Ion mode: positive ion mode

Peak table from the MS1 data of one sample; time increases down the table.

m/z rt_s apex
169.980 355 1.4e1
358.140 356 4.1e1
341.135 356 2.7e1
114.968 356 1.4e1
1123.073 357 1.3e1
1023.436 357 2.4e1
110.020 358 1.5e1
112.961 358 1.2e1
801.217 358 1.5e1
282.051 360 1.5e1
1469.343 360 1.4e1
211.133 360 4.3e1
631.156 362 2.8e1
159.960 362 1.2e1
353.090 363 3.4e1
775.201 364 3.4e1
353.082 364 2.5e1
169.973 364 1.3e1
154.990 364 1.0e1
100.507 364 1.3e1
661.192 365 1.1e1
114.972 365 1.1e1
115.964 366 1.9e1
761.189 366 1.9e1
139.992 366 1.3e1
111.983 367 2.9e1
331.080 368 2.1e1
1702.362 369 1.3e1
110.020 370 1.8e1
171.991 370 1.6e1
159.966 370 1.4e1
145.933 371 1.8e1
659.200 374 2.6e1
172.000 374 1.5e1
111.983 375 2.4e1
154.991 375 1.4e1
690.198 377 4.4e1
175.146 377 1.1e1
331.083 378 2.2e1
159.965 378 1.2e1
